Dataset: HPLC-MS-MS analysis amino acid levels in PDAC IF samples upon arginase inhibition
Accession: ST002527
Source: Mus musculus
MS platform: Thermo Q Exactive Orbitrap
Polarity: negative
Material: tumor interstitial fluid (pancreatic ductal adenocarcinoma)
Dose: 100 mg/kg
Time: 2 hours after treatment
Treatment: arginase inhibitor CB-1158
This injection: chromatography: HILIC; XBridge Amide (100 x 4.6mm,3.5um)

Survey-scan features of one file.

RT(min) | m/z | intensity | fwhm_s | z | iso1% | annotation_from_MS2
0.11 | 60.0171 | 2.4e6 | 9 | - | - |
0.14 | 65.0145 | 2.5e6 | 9 | - | - |
0.27 | 60.0171 | 2.6e6 | 5 | - | - |
0.37 | 89.0247 | 6.5e6 | 15 | - | - |
0.37 | 130.0874 | 1.9e6 | 20 | - | - |
0.45 | 156.9909 | 5.6e6 | 9 | - | - |
0.45 | 60.0171 | 2.6e6 | 6 | - | - |
0.47 | 155.0019 | 1.0e6 | 25 | - | - |
0.47 | 134.8948 | 9.1e5 | 76 | - | - |
0.55 | 89.0247 | 6.0e6 | 11 | - | - |
0.58 | 141.0170 | 8.8e6 | 20 | - | - |
0.68 | 61.0180 | 1.9e6 | 6 | - | - |
0.71 | 89.0247 | 6.3e6 | 16 | - | - |
0.71 | 88.0407 | 9.3e5 | 11 | - | - |
0.73 | 130.0874 | 1.8e6 | 11 | - | - |
0.73 | 128.0354 | 1.1e6 | 13 | - | - | C5H6NO3-
0.76 | 156.9909 | 5.5e6 | 16 | - | - |
0.81 | 89.0247 | 6.3e6 | 16 | - | - |
0.81 | 116.0717 | 1.2e6 | 18 | - | - | C5H10NO2-
0.84 | 156.9909 | 5.5e6 | 11 | - | - |
0.94 | 141.0170 | 7.8e6 | 6 | - | - |
0.94 | 88.0408 | 8.2e5 | 8 | - | - |
0.99 | 60.0171 | 2.6e6 | 34 | - | - |
0.99 | 61.0180 | 2.1e6 | 23 | - | - |
1.04 | 60.0172 | 2.5e6 | 6 | - | - |
1.04 | 61.0181 | 2.0e6 | 9 | - | - |
1.09 | 60.0171 | 2.6e6 | 14 | - | - |
1.12 | 141.0170 | 1.2e7 | 65 | - | - |
1.17 | 61.0180 | 2.0e6 | 9 | - | - |
1.20 | 89.0247 | 6.3e6 | 8 | - | - |
1.20 | 65.0145 | 2.8e6 | 6 | - | - |
1.20 | 88.0407 | 9.2e5 | 9 | - | - |
1.36 | 65.0145 | 2.4e6 | 6 | - | - |
1.38 | 130.0874 | 1.9e6 | 65 | - | - |
1.48 | 60.0171 | 2.6e6 | 19 | - | - |
1.61 | 116.0718 | 1.2e6 | 69 | - | - | C5H10NO2-
1.64 | 156.9909 | 6.4e6 | 65 | - | - |
1.64 | 155.0019 | 1.0e6 | 58 | - | - |
1.64 | 88.0407 | 9.3e5 | 17 | - | - |
1.66 | 89.0247 | 6.2e6 | 25 | - | - |
